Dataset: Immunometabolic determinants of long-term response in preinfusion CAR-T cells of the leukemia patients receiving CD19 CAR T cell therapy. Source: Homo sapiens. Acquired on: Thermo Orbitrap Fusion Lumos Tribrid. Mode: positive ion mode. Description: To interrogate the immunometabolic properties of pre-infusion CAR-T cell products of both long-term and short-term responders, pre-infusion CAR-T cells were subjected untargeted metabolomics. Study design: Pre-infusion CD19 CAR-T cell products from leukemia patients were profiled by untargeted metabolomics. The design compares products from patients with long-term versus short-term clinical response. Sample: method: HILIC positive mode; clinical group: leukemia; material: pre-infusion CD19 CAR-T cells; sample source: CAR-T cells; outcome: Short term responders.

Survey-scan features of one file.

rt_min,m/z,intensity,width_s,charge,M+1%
3.39,122.071,4.2e5,4,-,-
3.39,178.286,3.7e5,3,-,-
3.41,88.076,9.1e5,20,-,-
3.41,111.092,5.8e5,49,-,-
3.41,137.082,2.0e5,3,-,-
3.41,138.103,1.4e5,5,-,-
3.41,165.077,1.1e5,5,-,-
3.41,184.112,1.0e5,14,-,-
3.41,178.109,1.0e5,5,-,-
3.41,202.227,1.0e5,3,-,-
3.41,196.181,1.0e5,18,-,-
3.47,123.080,6.8e5,67,-,-
3.47,733.556,1.9e5,28,-,-
3.47,177.139,1.7e5,27,-,-
3.47,234.149,9.5e4,29,-,-
3.47,128.082,9.4e4,4,-,-
3.49,138.091,5.5e5,65,-,-
3.51,724.527,9.6e4,19,-,-
3.51,186.212,9.6e4,41,-,-
3.55,526.431,9.5e4,6,-,-
3.55,110.071,4.7e5,2,-,-
3.55,115.123,2.3e5,73,-,-
3.57,113.107,6.0e5,5,-,-
3.57,202.227,1.2e5,11,-,-
3.58,124.052,6.1e5,7,-,-
3.58,127.087,5.2e5,128,-,-
3.58,373.963,1.5e5,36,-,-
3.58,169.986,1.0e5,21,-,-
3.60,113.107,5.3e5,4,-,-
3.61,100.076,1.2e6,4,-,-
3.62,81.045,9.9e5,2,-,-
3.62,163.098,1.9e5,3,-,-
3.62,106.065,1.2e5,47,-,-
3.63,101.071,9.1e5,22,-,-
3.66,88.076,7.0e5,9,-,-
3.66,113.107,5.5e5,12,-,-
3.66,202.228,9.2e4,5,-,-
3.67,251.055,1.4e5,31,-,-
3.67,300.290,1.2e5,14,-,-
3.69,90.055,1.0e5,42,-,-
3.71,83.060,8.7e5,3,-,-
3.75,83.060,7.7e5,4,-,-
3.75,223.133,9.4e4,15,-,-
3.78,480.345,1.1e5,24,-,-
3.79,98.071,8.7e5,2,-,-
3.79,721.506,2.3e5,9,1,55
3.79,675.543,1.2e5,16,-,-
3.79,479.297,1.0e5,35,-,-
3.80,83.060,7.6e5,2,-,-
3.81,88.076,7.9e5,3,1,6
3.81,88.050,5.1e5,20,-,-
3.81,170.129,2.1e5,43,-,-
3.82,281.077,2.8e5,8,-,-
3.82,237.040,1.2e5,9,-,-
3.82,269.046,1.0e5,17,-,-
3.83,277.060,1.4e5,30,-,-
3.83,117.113,1.0e5,17,-,-
3.84,162.009,1.8e5,9,-,-
3.86,156.113,9.7e5,32,-,-
3.86,101.071,7.2e5,4,-,-
3.86,127.087,5.1e5,15,1,10
3.86,286.073,5.1e5,13,-,-
3.86,179.035,4.4e5,5,-,-
3.86,114.102,3.8e5,28,-,-
3.86,181.034,2.1e5,4,-,-
3.86,233.054,2.0e5,3,-,-
3.86,116.090,1.3e5,31,-,-
3.86,127.098,1.1e5,23,-,-
3.86,164.007,1.0e5,14,-,-
3.86,339.130,9.3e4,8,-,-
3.87,410.374,1.5e5,58,-,-
3.87,550.629,9.4e4,23,-,-
3.90,101.071,6.4e5,2,-,-
3.91,113.107,6.0e5,6,-,-
3.91,202.227,1.1e5,9,-,-
3.93,74.096,9.5e5,3,-,-
3.93,98.071,5.0e5,2,-,-
3.93,124.087,3.1e5,2,-,-
3.93,232.998,2.2e5,48,-,-
3.95,160.133,2.1e5,16,-,-
3.95,202.205,1.1e5,11,-,-
3.96,794.605,2.1e5,16,-,-
3.96,792.590,1.5e5,17,1,57
3.98,767.578,1.3e5,13,-,-
3.99,101.071,1.0e6,8,-,-
3.99,83.060,8.0e5,5,-,-
3.99,795.609,1.2e5,16,-,-
3.99,74.096,1.1e6,4,-,-
4.00,766.574,2.8e5,13,-,-
4.03,113.107,6.0e5,7,-,-
4.04,139.988,9.6e5,143,1,5
4.04,796.620,1.6e5,14,-,-
4.05,214.988,8.2e5,44,-,-
4.05,100.076,7.1e5,10,-,-
4.05,85.076,4.6e5,3,-,-
4.07,74.096,1.1e6,5,-,-
4.07,116.143,1.1e5,15,-,-
4.07,229.020,1.3e5,36,-,-
4.08,537.879,1.3e5,30,-,-
4.10,163.968,7.5e5,44,-,-
4.10,165.965,4.6e5,41,-,-
4.10,377.229,1.0e5,43,-,-
4.11,139.988,9.2e5,5,-,-
4.11,768.590,3.7e5,12,1,44
4.11,208.991,2.3e5,41,-,-
4.11,202.227,1.5e5,8,-,-
4.11,742.574,1.3e5,12,-,-
4.11,482.405,1.1e5,31,-,-
4.11,186.232,9.2e4,6,-,-
4.13,115.086,6.2e5,5,-,-
4.13,178.283,3.8e5,4,-,-
4.13,167.964,3.1e5,41,-,-
4.14,205.004,1.8e5,38,-,-
4.15,85.076,4.4e5,3,-,-
4.16,100.076,6.9e5,28,-,-
4.16,181.979,9.9e4,39,-,-
4.17,228.020,1.2e6,61,-,-
4.17,101.071,5.9e5,32,-,-
4.17,306.005,2.3e5,20,-,-
4.18,770.604,2.2e5,15,1,39
4.18,780.553,1.9e5,12,1,56
4.18,772.620,9.8e4,17,-,-
4.19,178.286,3.5e5,3,-,-
4.19,798.599,1.0e5,11,-,-
4.23,85.076,8.4e5,2,-,-
4.23,139.988,8.1e5,4,-,-
4.23,204.995,5.9e5,42,-,-
4.23,98.071,5.7e5,2,-,-
4.23,115.086,5.4e5,5,-,-
4.23,716.559,1.2e5,13,-,-
4.23,754.537,1.1e5,12,-,-
4.23,87.400,1.0e5,13,-,-
4.24,774.599,2.7e5,11,-,-
4.24,170.165,1.3e5,17,-,-
4.24,745.593,1.1e5,18,-,-
4.25,772.584,3.7e5,12,1,47
4.26,83.060,7.7e5,3,-,-
4.27,202.227,1.2e5,5,-,-
4.28,137.048,9.8e4,8,-,-
4.28,770.568,9.2e4,12,-,-
4.29,83.060,7.0e5,3,-,-
4.29,756.553,4.1e5,10,1,44
4.29,746.606,3.7e5,11,1,50
4.29,744.590,2.5e5,19,-,-
4.29,158.972,2.2e5,46,-,-
4.29,84.509,2.2e5,8,-,-
4.29,184.073,2.1e5,16,-,-
4.29,752.558,1.7e5,9,1,44
4.29,775.604,1.2e5,12,-,-
4.29,749.531,9.8e4,10,-,-
4.30,746.569,5.0e5,11,1,49
4.30,199.999,3.6e5,60,-,-
4.30,719.578,1.3e5,8,-,-
4.31,178.285,4.9e5,3,-,-
4.31,155.974,1.7e5,44,-,-
4.31,84.511,1.1e5,9,-,-
4.31,438.379,9.3e4,22,-,-
4.31,206.992,3.3e5,42,-,-
4.31,748.527,2.5e5,6,-,-
4.31,725.531,2.0e5,7,-,-
4.31,202.000,1.5e5,44,-,-
4.31,197.001,1.4e5,48,-,-
4.32,113.107,6.8e5,5,-,-
4.32,115.086,5.1e5,13,-,-
4.32,750.543,2.9e5,10,1,53
4.32,718.574,2.9e5,12,-,-
4.33,730.538,2.9e5,11,-,-
4.34,724.527,4.7e5,7,-,-
4.37,372.979,1.1e5,42,-,-
4.37,371.101,9.7e4,45,-,-
4.38,731.542,1.3e5,9,-,-
4.38,684.203,1.1e5,42,-,-
4.38,718.538,1.0e5,8,-,-
4.39,139.988,9.8e5,54,-,-
4.39,792.553,1.2e5,7,-,-
4.39,720.552,1.1e5,10,-,-
4.39,790.537,1.0e5,6,-,-
4.39,690.543,9.7e4,7,-,-
4.40,167.986,3.5e5,175,-,-
4.40,184.002,3.0e5,47,-,-
4.40,704.522,2.0e5,6,1,48
4.40,162.969,1.5e5,44,-,-
4.40,185.997,1.2e5,23,-,-
4.40,253.144,1.2e5,14,-,-
4.40,767.540,1.0e5,7,-,-
4.41,113.107,6.6e5,3,-,-
4.43,706.538,1.0e6,7,1,38
4.43,141.983,3.9e5,201,-,-
4.43,766.537,2.4e5,6,-,-
4.43,769.556,1.1e5,9,-,-
4.44,201.976,2.4e5,42,-,-
4.46,118.086,6.2e5,5,-,-
4.46,214.253,5.5e5,16,1,18
4.46,256.300,5.1e5,9,1,21
4.46,768.552,2.3e5,7,-,-
4.46,154.977,2.3e5,77,-,-
4.46,202.225,1.8e5,9,-,-
4.46,87.044,1.7e5,11,-,-
4.46,764.522,1.1e5,4,-,-
4.47,200.201,2.7e5,23,-,-
